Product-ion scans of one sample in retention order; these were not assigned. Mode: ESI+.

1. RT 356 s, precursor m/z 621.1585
mass/charge = 149.0245 193.0484 225.9273 245.9372 247.9312 413.9795 540.0078 558.0214 619.3586 621.1613
INTENSITY = 43.90 38.09 26.49 27.59 34.01 36.21 72.71 30.10 33.37 100.00

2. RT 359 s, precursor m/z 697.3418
mass/charge = 177.1098 515.2927 575.3193 635.3447 636.3397 637.3144 683.4268 694.3440 695.3604 697.3448
INTENSITY = 19.04 27.08 11.76 19.95 25.29 29.17 12.05 12.95 100.00 96.44

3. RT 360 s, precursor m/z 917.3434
mass/charge = 149.0241 175.0367 193.0487 385.0921 386.0905 577.1339 578.1372 579.1398 825.5569
INTENSITY = 20.41 3.45 12.51 8.69 3.39 100.00 36.52 6.76 4.13

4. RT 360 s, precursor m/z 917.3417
mass/charge = 149.0232 193.0486 385.0923 577.1330 578.1369 579.1434
INTENSITY = 12.48 13.64 5.77 100.00 33.54 5.29

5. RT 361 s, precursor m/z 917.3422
mass/charge = 149.0225 193.0480 385.0905 577.1342 578.1399 579.1412
INTENSITY = 15.23 8.63 7.30 100.00 32.03 7.39

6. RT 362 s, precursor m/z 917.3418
mass/charge = 149.0232 193.0498 385.0935 577.1349 578.1369 579.1424
INTENSITY = 11.15 10.49 8.04 100.00 31.91 4.40

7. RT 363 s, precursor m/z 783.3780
mass/charge = 133.0849 229.1451 543.2964 663.3447 664.3378 721.3878 723.3598 780.3870 781.4009 783.3803
INTENSITY = 12.18 11.55 11.05 27.08 13.66 14.28 19.63 12.55 85.69 100.00

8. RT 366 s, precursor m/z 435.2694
mass/charge = 119.0851 125.0252 182.0545 227.1918 295.1483 307.1447 317.2145 347.1806 417.2663 435.2729
INTENSITY = 21.88 9.97 36.60 12.95 13.10 9.52 9.67 100.00 24.85 35.42

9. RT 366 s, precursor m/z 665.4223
mass/charge = 87.0425 89.0583 117.0866 133.0852 147.0806 177.1100 221.1371 247.2045 291.2297 665.4233
INTENSITY = 24.61 74.80 19.89 100.00 26.56 62.11 21.90 34.96 19.20 38.87

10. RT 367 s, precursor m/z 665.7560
mass/charge = 89.0582 121.0635 133.0842 177.1106 221.1395 247.2055 291.2293 663.7744 664.1016 665.7568
INTENSITY = 98.10 45.36 100.00 45.61 23.02 35.47 28.54 33.11 32.52 89.55

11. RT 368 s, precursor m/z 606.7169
mass/charge = 85.0997 87.0426 89.0582 121.0637 133.0839 177.1100 221.1383 247.2046 291.2311 606.7171
INTENSITY = 25.68 22.12 100.00 40.75 95.26 73.44 30.86 28.17 29.96 28.81

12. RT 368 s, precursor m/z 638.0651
mass/charge = 85.0993 89.0580 133.0839 177.1113 247.2036 291.2290 630.3976 636.0715 636.4030 638.0556
INTENSITY = 31.79 91.65 100.00 58.35 46.83 26.27 23.46 57.76 43.60 49.85

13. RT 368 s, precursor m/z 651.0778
mass/charge = 87.0422 89.0581 133.0845 177.1108 221.1380 291.2312 643.4155 649.0912 649.4256 651.0812
INTENSITY = 25.44 72.27 100.00 60.84 38.94 29.32 23.40 24.17 25.12 61.72

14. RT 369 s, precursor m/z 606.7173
mass/charge = 85.0993 87.0426 89.0581 121.0631 133.0842 177.1104 221.1368 247.2032 291.2301 606.7180
INTENSITY = 22.51 25.32 80.66 23.30 100.00 60.25 36.28 26.86 34.47 35.13

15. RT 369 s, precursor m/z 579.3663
mass/charge = 85.0996 87.0427 89.0579 121.0629 133.0841 177.1100 221.1349 247.2043 291.2316 577.3679
INTENSITY = 32.13 21.02 100.00 26.81 97.56 65.09 31.01 30.74 30.66 24.95

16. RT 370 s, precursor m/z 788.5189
mass/charge = 89.0585 133.0848 147.0793 177.1097 221.1370 227.2005 247.2048 291.2318 780.5059 788.5196
INTENSITY = 41.33 52.83 10.57 23.24 14.61 16.21 30.25 19.07 13.85 100.00

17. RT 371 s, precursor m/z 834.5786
mass/charge = 89.0582 133.0845 177.1113 227.2000 228.2034 817.5557 832.5480 833.0488 834.5786
INTENSITY = 6.97 10.24 4.45 100.00 15.01 5.56 8.03 8.67 79.35

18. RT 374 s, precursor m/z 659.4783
mass/charge = 89.0588 133.0850 177.1113 227.2002 228.2033 641.4479 642.4500 659.4777
INTENSITY = 5.10 6.16 3.03 100.00 14.21 13.45 4.64 22.46

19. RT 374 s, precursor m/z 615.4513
mass/charge = 89.0586 133.0852 227.2002 228.2036 597.4211 598.4227 615.4511
INTENSITY = 5.12 4.89 100.00 13.99 10.24 3.49 12.50

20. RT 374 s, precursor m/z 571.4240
mass/charge = 89.0584 133.0853 227.2001 228.2035 553.3942 554.3988 571.4246
INTENSITY = 4.27 4.11 100.00 15.43 13.32 4.03 8.00

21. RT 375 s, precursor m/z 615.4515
mass/charge = 89.0587 133.0851 227.2000 228.2035 597.4210 598.4243 615.4512
INTENSITY = 3.99 5.18 100.00 14.50 15.75 5.29 17.32

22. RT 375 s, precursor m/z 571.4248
mass/charge = 89.0587 133.0851 227.2003 228.2036 553.3953 554.3990 571.4250
INTENSITY = 3.88 4.03 100.00 14.65 12.38 4.05 8.36

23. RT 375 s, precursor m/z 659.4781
mass/charge = 89.0588 133.0851 227.2001 228.2034 641.4471 642.4499 659.4781
INTENSITY = 5.23 5.73 100.00 15.23 8.78 3.31 14.65

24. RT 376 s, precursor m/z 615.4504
mass/charge = 89.0585 133.0846 227.1998 228.2031 597.4208 598.4235 615.4503
INTENSITY = 4.36 4.80 100.00 14.82 12.10 4.32 14.90

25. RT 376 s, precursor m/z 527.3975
mass/charge = 133.0846 227.1998 228.2030 509.3681 510.3719 527.3981
INTENSITY = 3.20 100.00 15.08 13.99 4.04 4.24

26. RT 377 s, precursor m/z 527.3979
mass/charge = 133.0854 227.2001 228.2031 509.3688 510.3723 527.3981
INTENSITY = 3.09 100.00 14.79 14.31 4.55 5.06

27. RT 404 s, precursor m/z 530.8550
mass/charge = 89.0600 133.0850 211.2059 255.2315 256.2357 522.3401 522.8414 528.3625 529.2938 529.3348
INTENSITY = 8.83 17.25 5.25 100.00 17.49 8.83 5.14 7.31 6.76 16.64

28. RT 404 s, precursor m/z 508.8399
mass/charge = 89.0587 133.0855 211.2033 227.1997 232.1321 255.2313 256.2357 387.2524 389.2602 507.2905
INTENSITY = 9.22 6.88 5.83 4.58 3.49 100.00 20.43 3.58 3.34 15.95

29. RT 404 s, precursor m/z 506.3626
mass/charge = 89.0579 95.0854 133.0833 211.2012 243.1490 255.2315 256.2346 447.2752 497.8520 498.3470
INTENSITY = 6.18 4.50 8.33 4.55 4.04 100.00 16.04 8.58 4.70 4.29

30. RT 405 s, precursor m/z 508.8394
mass/charge = 89.0590 133.0849 144.0757 255.2312 256.2339 500.3284 506.3130 507.2936 508.8392
INTENSITY = 8.59 7.18 3.46 100.00 21.04 3.67 3.94 7.56 3.59

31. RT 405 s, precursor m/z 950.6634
mass/charge = 89.0594 133.0843 177.1172 255.2319 256.2349 950.6669
INTENSITY = 6.47 9.07 3.17 100.00 16.89 37.21

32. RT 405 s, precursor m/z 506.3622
mass/charge = 89.0583 133.0849 177.1126 211.2068 255.2314 256.2356 306.2564 447.2672
INTENSITY = 8.22 9.89 4.05 5.67 100.00 17.29 3.12 4.62

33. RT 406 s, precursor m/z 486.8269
mass/charge = 89.0585 133.0858 135.1146 177.1120 233.2230 255.2308 256.2350 257.2436 413.2878 485.3112
INTENSITY = 7.87 12.87 4.38 4.06 4.27 100.00 14.95 4.38 5.78 8.41

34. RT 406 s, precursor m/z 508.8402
mass/charge = 89.0585 117.0550 133.0844 177.1139 210.1180 227.2015 255.2312 256.2333 507.2927 508.8397
INTENSITY = 8.97 3.05 4.52 4.68 5.33 32.15 100.00 15.33 12.71 5.00

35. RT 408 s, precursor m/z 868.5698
mass/charge = 89.0574 133.0857 255.2313 256.2354 257.2370 639.3612 864.6223 865.5538 865.6196 868.5710
INTENSITY = 1.51 1.40 8.24 10.13 3.37 1.99 8.19 1.35 2.42 100.00

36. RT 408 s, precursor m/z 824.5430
mass/charge = 133.0847 255.2319 256.2345 257.2386 595.3285 820.5905 821.5922 824.5432
INTENSITY = 1.51 9.68 7.40 1.87 1.94 7.52 3.34 100.00

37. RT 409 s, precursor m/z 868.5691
mass/charge = 89.0585 133.0849 255.2317 256.2349 257.2383 639.3655 864.6197 865.6144 868.5702
INTENSITY = 3.54 2.20 9.79 11.77 3.77 2.31 8.02 3.38 100.00

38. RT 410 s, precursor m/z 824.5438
mass/charge = 89.0584 133.0863 255.2307 256.2345 257.2366 595.3276 820.5930 821.5916 824.5447
INTENSITY = 1.27 1.26 8.36 6.45 2.31 2.48 5.56 2.81 100.00

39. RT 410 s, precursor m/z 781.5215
mass/charge = 779.5136 781.5223
INTENSITY = 100.00 10.33

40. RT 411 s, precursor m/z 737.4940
mass/charge = 735.4877 737.4946
INTENSITY = 100.00 10.03

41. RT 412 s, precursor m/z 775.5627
mass/charge = 89.0585 133.0850 255.2317 256.2348 757.5299 775.5621
INTENSITY = 5.81 6.75 100.00 16.89 4.57 17.48

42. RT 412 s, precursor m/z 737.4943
mass/charge = 735.4881 737.4936
INTENSITY = 100.00 10.38

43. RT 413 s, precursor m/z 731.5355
mass/charge = 89.0587 133.0854 255.2318 256.2350 713.5053 731.5358
INTENSITY = 4.84 6.15 100.00 16.11 6.13 15.23

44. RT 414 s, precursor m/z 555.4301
mass/charge = 255.2316 256.2348 537.3996 538.4047 555.4291
INTENSITY = 100.00 17.55 13.44 4.66 6.16

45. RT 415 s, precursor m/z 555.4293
mass/charge = 255.2315 256.2350 537.4006 538.4034 555.4286
INTENSITY = 100.00 16.20 13.44 4.01 6.57

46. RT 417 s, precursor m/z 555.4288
mass/charge = 133.0848 255.2314 256.2349 537.3988 538.4021 555.4291
INTENSITY = 3.23 100.00 15.58 15.76 5.02 6.76

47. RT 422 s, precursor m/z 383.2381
mass/charge = 79.0543 81.0690 121.1001 135.1150 191.1846 285.2554 287.2810 305.2880 381.2583 383.2420
INTENSITY = 10.82 7.69 10.97 7.55 9.83 7.69 9.12 11.68 12.96 100.00

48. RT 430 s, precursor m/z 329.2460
mass/charge = 121.1003 145.0976 149.1295 159.1199 163.1459 201.1644 217.1321 273.1781 327.2998 329.2484
INTENSITY = 16.08 16.58 13.27 11.74 8.42 16.32 9.95 13.27 9.44 100.00

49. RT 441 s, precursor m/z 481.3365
mass/charge = 87.0426 89.0586 131.0720 133.0840 177.1127 221.1415 239.2315 283.2629 284.2671 479.3342
INTENSITY = 4.61 14.78 3.18 31.30 16.25 5.62 4.37 100.00 22.97 12.76

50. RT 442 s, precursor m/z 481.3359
mass/charge = 87.0435 89.0578 102.0638 133.0838 177.1117 221.1367 239.2385 283.2625 284.2663 479.3330
INTENSITY = 6.76 23.11 4.15 13.59 10.31 4.86 6.87 100.00 19.36 12.05

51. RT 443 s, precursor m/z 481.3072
mass/charge = 89.0582 133.0844 177.1136 239.2423 283.2625 284.2642 285.2687 478.3004 479.3291 481.3059
INTENSITY = 17.69 21.59 5.38 7.03 100.00 19.73 5.00 5.55 12.19 75.15

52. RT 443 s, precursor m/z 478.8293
mass/charge = 89.0584 95.0865 124.0831 133.0874 166.0881 239.2367 254.1432 283.2172 283.2623 284.2635
INTENSITY = 23.78 4.31 6.37 21.17 5.34 9.27 5.06 4.03 100.00 16.94

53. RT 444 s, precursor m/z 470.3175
mass/charge = 89.0594 126.1347 133.0870 188.0673 221.1444 283.2628 284.2672 467.2925 467.3368 470.3163
INTENSITY = 6.40 6.92 11.49 10.44 9.40 100.00 15.15 8.09 7.83 25.85

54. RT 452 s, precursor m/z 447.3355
mass/charge = 98.9865 163.0907 165.0900 191.1411 205.1204 239.2455 255.2370 283.2629 284.2679 430.3344
INTENSITY = 4.14 4.84 16.20 5.02 4.75 3.61 20.42 100.00 14.34 4.14

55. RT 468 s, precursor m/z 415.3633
mass/charge = 123.0817 123.1142 151.0741 152.0766 165.0889 177.0905 191.1068 205.1230 309.2787
INTENSITY = 5.18 3.83 100.00 5.56 3.16 8.42 19.70 4.67 19.08

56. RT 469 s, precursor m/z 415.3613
mass/charge = 123.0804 151.0743 152.0777 165.0935 177.0924 191.1066 205.1220 219.1375 309.2799 415.3554
INTENSITY = 6.99 100.00 16.72 3.61 8.18 29.96 8.18 3.34 18.70 14.17

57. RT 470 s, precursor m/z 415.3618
mass/charge = 123.0784 125.1321 151.0748 152.0777 165.0942 177.0878 191.1058 309.2783 310.2799
INTENSITY = 5.25 3.96 100.00 8.58 4.58 6.07 13.40 15.75 4.66

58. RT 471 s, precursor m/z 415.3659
mass/charge = 123.0791 151.0742 152.0767 155.1777 165.0898 177.0892 191.1104 205.1199 273.2244 310.2855
INTENSITY = 7.66 100.00 11.99 7.66 11.71 9.68 37.43 8.53 8.24 15.61

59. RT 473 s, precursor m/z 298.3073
mass/charge = 122.1055 238.2501 256.2628 257.2662 296.2958 298.3096
INTENSITY = 3.09 6.17 100.00 15.97 4.94 79.10

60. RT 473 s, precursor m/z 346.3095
mass/charge = 97.1102 112.0782 149.1299 163.1478 193.1421 283.2419 283.2648 289.1910 327.2710 346.3124
INTENSITY = 13.21 6.92 10.06 7.23 7.23 11.00 9.44 7.55 9.12 100.00

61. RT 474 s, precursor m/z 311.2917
mass/charge = 79.0489 84.0883 100.0758 111.1138 175.0955 235.2087 249.2233 253.2168 293.2791 311.2927
INTENSITY = 9.94 9.09 16.76 8.81 9.38 9.66 9.09 9.09 10.80 100.00

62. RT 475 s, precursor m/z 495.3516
mass/charge = 89.0592 109.0988 133.0851 171.1394 177.1107 221.1383 267.2676 309.1959 311.2941 312.2977
INTENSITY = 19.36 4.04 26.29 4.99 12.34 4.43 4.71 4.15 100.00 28.47

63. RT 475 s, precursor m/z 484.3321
mass/charge = 85.8970 123.1138 133.0865 171.1400 311.2929 312.2934 350.6542 481.2727 481.3521 482.3514
INTENSITY = 4.81 5.79 8.91 8.91 100.00 11.41 5.08 5.08 11.68 8.91

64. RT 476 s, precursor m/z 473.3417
mass/charge = 87.0430 89.0578 133.0842 171.1381 177.1092 267.2666 283.2599 311.2936 312.2993 470.3553
INTENSITY = 4.01 28.52 35.72 5.16 23.55 9.84 4.97 100.00 22.88 4.63

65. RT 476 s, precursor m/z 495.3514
mass/charge = 89.0589 133.0841 155.0988 177.1104 221.1341 227.2017 311.2944 312.2959
INTENSITY = 19.03 23.71 4.14 9.76 5.25 5.17 100.00 27.15

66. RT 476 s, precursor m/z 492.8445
mass/charge = 89.0589 133.0868 143.1039 171.1351 177.1119 227.2004 267.2681 283.2591 311.2936 312.2897
INTENSITY = 9.39 11.56 7.76 4.24 6.93 6.41 6.89 4.82 100.00 11.76

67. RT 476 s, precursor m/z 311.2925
mass/charge = 83.0836 111.1127 112.9509 142.1264 204.1856 213.1579 256.2570 269.2610 309.2957 311.2914
INTENSITY = 7.41 13.83 7.90 12.84 10.13 8.39 8.15 6.92 9.88 100.00

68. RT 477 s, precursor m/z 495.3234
mass/charge = 85.0978 89.0588 133.0849 137.1283 177.1161 267.2671 311.2965 312.2932 317.3178 495.3215
INTENSITY = 6.70 25.15 13.40 6.46 5.11 8.54 100.00 13.89 5.43 69.78

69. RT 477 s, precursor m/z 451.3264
mass/charge = 85.1005 89.0582 133.0847 147.1187 171.1378 177.1128 227.2031 265.1659 311.2956 312.2948
INTENSITY = 10.01 33.15 41.09 5.84 11.99 28.05 11.99 7.40 100.00 21.58

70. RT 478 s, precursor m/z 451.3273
mass/charge = 87.0407 89.0585 90.0618 95.0832 133.0849 177.1101 186.1207 227.2008 311.2940 312.2913
INTENSITY = 5.38 16.75 4.89 10.97 18.85 6.98 4.98 5.08 100.00 23.63

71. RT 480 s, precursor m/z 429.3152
mass/charge = 82.0717 89.0590 133.0850 177.1107 221.1418 295.1602 311.2913 312.3000 411.3618 427.3914
INTENSITY = 19.79 79.49 80.57 18.05 21.18 14.23 100.00 25.00 15.28 14.93

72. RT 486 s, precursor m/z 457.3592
mass/charge = 177.1072 185.1344 249.2551 283.2596 311.2285 311.2936 312.3036 367.9377 383.1916 457.3542
INTENSITY = 8.92 7.71 8.44 10.85 10.12 100.00 38.06 12.05 9.16 75.93

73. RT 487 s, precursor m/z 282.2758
mass/charge = 85.0837 97.0626 98.0922 109.0994 111.1146 124.1102 136.1232 182.1663 252.1236 282.2775
INTENSITY = 6.75 12.99 10.39 6.49 5.98 6.23 6.75 6.75 10.39 100.00

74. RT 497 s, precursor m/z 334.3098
mass/charge = 81.0313 91.0533 98.0614 109.1034 124.0737 133.0852 165.1258 227.2018 306.0599 334.3108
INTENSITY = 7.01 7.24 16.97 8.60 7.24 6.34 7.24 9.95 7.01 100.00

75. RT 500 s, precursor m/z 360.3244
mass/charge = 93.0655 97.0633 178.1243 187.1392 189.0695 268.3006 279.1108 341.2809 358.3638 360.3266
INTENSITY = 6.38 7.98 6.12 5.58 5.85 10.64 7.71 5.85 8.78 100.00

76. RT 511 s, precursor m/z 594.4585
mass/charge = 311.2946 312.2979 594.4568
INTENSITY = 100.00 20.30 26.83

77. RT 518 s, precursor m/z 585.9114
mass/charge = 133.0875 227.1997 228.2029 309.2805 311.2939 345.3494 403.3780 526.4220 583.4383 585.9063
INTENSITY = 8.44 100.00 15.97 8.53 8.35 9.45 7.62 9.17 10.09 7.34

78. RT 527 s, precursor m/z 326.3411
mass/charge = 128.1467 131.1309 174.0997 227.1582 282.3186 284.2942 285.2984 286.2675 286.3022 326.3437
INTENSITY = 8.86 14.56 6.65 8.86 11.71 14.25 9.81 8.86 6.01 100.00

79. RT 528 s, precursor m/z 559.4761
mass/charge = 81.0686 95.0832 109.1028 121.0984 137.1309 227.1980 279.2350 556.4211 557.4368 559.4697
INTENSITY = 18.63 12.92 11.24 10.24 25.17 10.24 43.97 31.54 16.27 100.00

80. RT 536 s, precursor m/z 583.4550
mass/charge = 124.0973 133.1022 171.1391 195.1185 278.2473 283.2614 285.3054 491.4374 581.4473 583.4511
INTENSITY = 11.80 8.92 8.67 9.16 10.36 14.45 8.67 13.73 13.01 100.00

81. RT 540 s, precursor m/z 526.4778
mass/charge = 179.1833 195.2207 224.2314 225.2376 236.2374 237.2399 254.2483 490.4643 508.4714 509.4735
INTENSITY = 16.33 16.00 25.34 18.33 100.00 30.32 21.67 24.33 42.68 29.00

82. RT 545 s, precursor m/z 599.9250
mass/charge = 87.0404 203.1054 227.2000 228.2008 255.2313 275.1511 311.2962 588.7531 597.4290 599.9204
INTENSITY = 9.89 9.89 60.16 19.23 100.00 10.16 12.08 10.71 28.86 24.17

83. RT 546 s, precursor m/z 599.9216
mass/charge = 87.0402 88.0459 95.0829 227.2004 255.2319 283.2613 596.4714 597.4404 597.9353 599.9203
INTENSITY = 20.68 24.40 24.07 100.00 99.32 24.07 25.07 74.90 20.00 33.57

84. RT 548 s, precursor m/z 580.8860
mass/charge = 227.1998 255.2314 256.2319 280.2697 282.2780 283.2598 311.2944 552.0265 577.9100 580.8929
INTENSITY = 91.79 74.64 28.91 28.12 27.75 19.53 33.59 18.36 44.15 100.00

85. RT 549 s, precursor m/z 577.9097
mass/charge = 117.0928 149.9500 223.1498 255.2314 279.2279 311.2974 560.4996 561.4773 575.4074 575.4634
INTENSITY = 76.61 58.45 67.53 63.62 80.52 100.00 62.35 84.42 98.68 62.35

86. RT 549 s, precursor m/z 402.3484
mass/charge = 136.0515 137.0589 138.0671 149.0611 149.0986 150.0690 177.0873 227.1901 400.3631 402.3495
INTENSITY = 8.20 26.37 11.14 2.44 2.14 6.48 11.27 1.56 3.15 100.00

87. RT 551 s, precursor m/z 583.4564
mass/charge = 181.1024 264.2677 280.2333 283.2614 311.2937 564.5418 580.3852 581.4380 581.5239 583.4540
INTENSITY = 4.67 5.14 7.78 7.94 7.78 4.28 5.06 36.43 4.20 100.00

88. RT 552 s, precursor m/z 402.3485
mass/charge = 136.0494 137.0580 138.0648 150.0654 163.0736 177.0914 191.1080 333.2724 400.3628 402.3476
INTENSITY = 4.11 23.78 13.83 1.68 2.94 21.03 2.08 1.88 5.99 100.00

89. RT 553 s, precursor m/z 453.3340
mass/charge = 98.9826 133.0980 137.1333 187.0374 213.1715 356.3070 411.3673 450.3776 451.4014 453.3300
INTENSITY = 17.66 10.72 9.78 81.05 11.99 9.47 10.10 14.20 11.36 100.00

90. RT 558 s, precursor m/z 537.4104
mass/charge = 160.0741 255.2361 268.2639 282.2802 286.2809 425.7788 522.4860 534.3867 535.4904 537.4126
INTENSITY = 11.05 5.11 6.49 18.65 7.60 4.70 6.77 5.66 4.56 100.00

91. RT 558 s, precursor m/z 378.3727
mass/charge = 89.0610 123.1125 167.0829 360.2918 370.8107 376.3420 376.4408 378.3703
INTENSITY = 8.10 9.34 9.34 7.48 9.34 7.79 5.29 100.00

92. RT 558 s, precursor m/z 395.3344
mass/charge = 112.1122 133.0978 144.1387 173.0589 199.1319 201.1642 284.2922 363.2306 393.2152 395.3329
INTENSITY = 9.84 10.49 9.18 6.23 8.20 9.84 7.54 5.90 20.65 100.00

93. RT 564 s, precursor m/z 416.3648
mass/charge = 123.0782 150.0674 151.0750 152.0802 163.0769 164.0862 177.0904 191.1060 192.1118 416.3631
INTENSITY = 4.45 17.44 72.95 8.47 2.87 4.02 7.68 19.02 4.16 100.00

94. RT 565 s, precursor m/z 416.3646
mass/charge = 123.0786 149.0918 150.0657 151.0744 152.0800 177.0887 191.1076 192.1096 205.1142 416.3648
INTENSITY = 5.62 3.63 17.68 78.03 7.76 6.40 14.23 5.29 4.10 100.00

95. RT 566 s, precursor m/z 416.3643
mass/charge = 123.0815 150.0675 151.0749 152.0804 163.0727 164.0835 177.0880 191.1051 192.1086 416.3643
INTENSITY = 3.24 8.68 54.25 6.62 2.48 1.82 3.09 10.82 2.08 100.00

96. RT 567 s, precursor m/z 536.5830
mass/charge = 236.2415 252.2709 254.2467 264.2629 282.2786 284.2665 284.2933 365.2912 519.4926 536.5785
INTENSITY = 24.76 10.29 9.97 11.58 60.45 9.97 17.04 12.22 15.43 100.00

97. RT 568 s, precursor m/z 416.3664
mass/charge = 123.0786 150.0663 151.0744 152.0796 177.0891 191.1042 205.1198 414.2954 414.3856 416.3655
INTENSITY = 3.84 6.20 73.73 10.77 7.43 21.30 6.70 4.65 5.71 100.00

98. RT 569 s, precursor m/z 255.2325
mass/charge = 79.0527 95.0837 118.0810 211.0752 255.2293
INTENSITY = 6.27 9.66 12.01 4.44 100.00

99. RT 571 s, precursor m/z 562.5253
mass/charge = 199.1288 264.2683 265.2124 282.2769 310.3059 311.3277 544.5100 545.5090 559.3818 560.3915
INTENSITY = 13.09 100.00 14.32 29.13 21.24 15.31 49.15 21.73 26.66 25.20

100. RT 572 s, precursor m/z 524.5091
mass/charge = 227.2012 242.2450 264.2329 264.2678 265.2712 282.2801 311.2947 506.4961 507.4952 522.5963
INTENSITY = 10.53 7.73 15.47 100.00 22.20 11.02 7.73 79.79 33.54 16.28

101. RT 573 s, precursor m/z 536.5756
mass/charge = 137.1370 255.2302 256.2599 262.2530 265.2680 282.2838 284.2941 518.4902 533.3749 536.5804
INTENSITY = 8.51 6.34 7.85 9.35 10.18 8.35 12.35 12.85 6.01 100.00

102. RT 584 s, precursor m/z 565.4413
mass/charge = 167.1837 264.2589 282.2788 310.3099 311.3153 546.5264 547.5173 550.5162 552.5278 562.3290
INTENSITY = 56.35 94.37 97.19 100.00 67.60 52.13 67.60 53.53 67.60 74.67

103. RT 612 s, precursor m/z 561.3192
mass/charge = 87.0412 123.1119 293.1958 327.3302 515.3237 546.5164 548.5285 559.3762 559.5163 561.3223
INTENSITY = 7.19 7.19 10.96 7.53 10.27 7.19 8.56 82.86 9.93 100.00

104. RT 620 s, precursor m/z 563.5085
mass/charge = 203.1868 221.2272 245.2238 263.2347 282.2715 514.3302 560.2845 560.5310 561.3301 561.3955
INTENSITY = 12.50 11.80 17.71 42.02 22.22 12.84 12.15 25.34 100.00 36.82

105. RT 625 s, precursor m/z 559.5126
mass/charge = 85.0993 226.1179 283.2522 371.2454 402.2109 423.3588 557.3730 557.5196 557.5669 559.5179
INTENSITY = 7.01 9.50 4.98 4.75 6.34 5.43 12.22 7.92 6.34 100.00

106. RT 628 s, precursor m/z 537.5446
mass/charge = 218.9883 219.1143 254.2482 281.2631 281.2981 282.2797 283.2788 299.3031 299.3244 537.5380
INTENSITY = 4.63 5.64 5.93 5.21 11.15 100.00 11.15 6.95 5.79 71.34

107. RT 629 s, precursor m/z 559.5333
mass/charge = 98.9824 124.0876 184.1407 440.3499 479.3024 540.4484 556.1841 556.3594 557.2316 557.4139
INTENSITY = 66.67 62.51 66.67 52.08 47.92 75.02 58.35 100.00 62.51 47.92

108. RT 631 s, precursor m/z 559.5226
mass/charge = 89.0560 97.1019 135.1155 457.2714 476.0066 513.4224 545.3469 556.3723 556.5519 559.5180
INTENSITY = 4.51 9.70 4.51 5.19 6.09 4.29 5.87 6.09 5.87 100.00

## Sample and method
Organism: Homo sapiens
Instrument: maXis
Preparation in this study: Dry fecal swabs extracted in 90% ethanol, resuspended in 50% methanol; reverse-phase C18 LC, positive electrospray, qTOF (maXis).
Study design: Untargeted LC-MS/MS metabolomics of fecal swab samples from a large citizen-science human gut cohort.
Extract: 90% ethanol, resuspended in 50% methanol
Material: feces
Clinical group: healthy
Dataset: AmericanGut3K dataset
Tags: Fecal
